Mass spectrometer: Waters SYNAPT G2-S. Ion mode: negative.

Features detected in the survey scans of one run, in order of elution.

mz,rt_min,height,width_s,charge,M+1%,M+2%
282.029,12.53,1.6e2,12,-,-,-
240.911,12.53,1.1e2,11,-,-,-
645.529,12.54,3.3e2,14,-,-,-
921.708,12.54,2.5e2,12,-,-,-
339.203,12.54,2.3e2,16,-,-,-
258.849,12.54,2.3e2,6,-,-,-
193.087,12.54,2.1e2,24,-,-,-
339.182,12.54,2.0e2,12,-,-,-
178.051,12.56,5.3e2,44,-,-,-
232.925,12.56,3.9e2,36,-,-,-
381.227,12.56,3.7e2,8,-,-,-
143.927,12.56,3.5e2,15,-,-,-
242.175,12.56,2.7e2,32,-,-,-
254.907,12.56,1.6e2,9,-,-,-
174.002,12.56,1.3e2,11,-,-,-
297.795,12.56,1.1e2,20,-,-,-
284.875,12.58,2.8e2,11,-,-,-
252.135,12.58,2.7e2,12,-,-,-
805.615,12.58,2.1e2,18,-,-,-
138.961,12.58,2.0e2,10,-,-,-
291.164,12.58,1.5e2,7,-,-,-
170.943,12.58,1.2e2,7,-,-,-
911.670,12.59,2.1e2,12,1,66,-
239.912,12.59,2.1e2,26,-,-,-
210.821,12.59,1.8e2,6,-,-,-
987.783,12.59,1.6e2,7,-,-,-
299.259,12.59,1.5e2,15,-,-,-
282.843,12.59,1.3e2,11,-,-,-
306.823,12.61,5.0e2,19,-,-,-
500.660,12.61,2.6e2,45,-,-,-
208.014,12.61,2.1e2,17,-,-,-
137.967,12.61,1.7e2,12,-,-,-
301.811,12.61,1.2e2,15,-,-,-
181.049,12.61,1.0e2,10,-,-,-
162.934,12.63,1.9e2,16,-,-,-
336.764,12.63,1.6e2,10,-,-,-
117.184,12.63,1.2e2,21,-,-,-
920.706,12.66,4.8e2,7,-,-,-
874.702,12.66,3.6e2,35,-,-,-
425.360,12.66,3.2e2,6,-,-,-
355.157,12.66,3.0e2,11,-,-,-
312.835,12.66,2.6e2,25,-,-,-
266.851,12.66,2.6e2,20,-,-,-
202.857,12.66,2.5e2,21,-,-,-
239.066,12.66,1.9e2,7,-,-,-
61.989,12.66,1.9e2,36,-,-,-
146.983,12.66,1.8e2,26,-,-,-
249.115,12.66,1.5e2,10,-,-,-
117.161,12.66,1.5e2,10,-,-,-
771.568,12.66,1.4e2,13,-,-,-
358.768,12.66,1.3e2,11,-,-,-
258.845,12.67,4.1e2,13,-,-,-
98.937,12.67,2.8e2,8,-,-,-
128.928,12.67,2.4e2,19,-,-,-
386.897,12.67,1.9e2,9,-,-,-
383.185,12.67,1.5e2,10,-,-,-
359.862,12.67,1.5e2,18,-,-,-
169.087,12.67,1.0e2,12,-,-,-
174.951,12.69,2.0e2,14,-,-,-
478.848,12.69,1.6e2,36,-,-,-
161.935,12.71,4.7e2,11,-,-,-
300.810,12.71,4.3e2,16,-,-,-
200.850,12.71,4.1e2,11,-,-,-
201.113,12.71,2.2e2,12,-,-,-
400.831,12.71,1.9e2,13,-,-,-
806.623,12.71,1.6e2,9,-,-,-
277.147,12.73,3.7e2,20,-,-,-
339.761,12.73,3.5e2,19,1,37,-
667.517,12.73,2.8e2,8,-,-,-
136.863,12.73,2.3e2,42,-,-,-
337.027,12.73,2.2e2,21,-,-,-
229.144,12.73,1.8e2,10,-,-,-
237.917,12.73,1.8e2,32,-,-,-
271.227,12.74,1.9e2,10,-,-,-
276.174,12.74,1.3e2,8,-,-,-
145.931,12.74,1.0e2,16,-,-,-
134.866,12.76,5.4e2,15,-,-,-
196.869,12.76,2.7e2,18,-,-,-
369.298,12.76,2.6e2,17,-,-,-
280.164,12.76,1.8e2,10,-,-,-
140.930,12.76,1.2e2,10,-,-,-
237.036,12.78,4.4e2,18,-,-,-
173.084,12.78,3.6e2,9,-,-,-
288.991,12.78,2.1e2,19,-,-,-
233.155,12.78,2.0e2,15,-,-,-
256.824,12.78,1.8e2,12,-,-,-
288.007,12.78,1.2e2,9,-,-,-
283.045,12.78,8.8e1,8,-,-,-
295.158,12.79,5.2e2,22,-,-,-
161.914,12.79,3.2e2,8,-,-,-
215.129,12.79,2.8e2,36,-,-,-
197.992,12.79,2.3e2,13,-,-,-
332.847,12.79,1.9e2,14,-,-,-
188.101,12.79,1.8e2,13,-,-,-
104.955,12.79,1.6e2,7,-,-,-
146.922,12.79,1.4e2,9,-,-,-
207.899,12.79,1.1e2,16,-,-,-
275.885,12.81,3.0e2,30,-,-,-
254.829,12.81,2.5e2,26,-,-,-
145.051,12.81,1.9e2,7,-,-,-
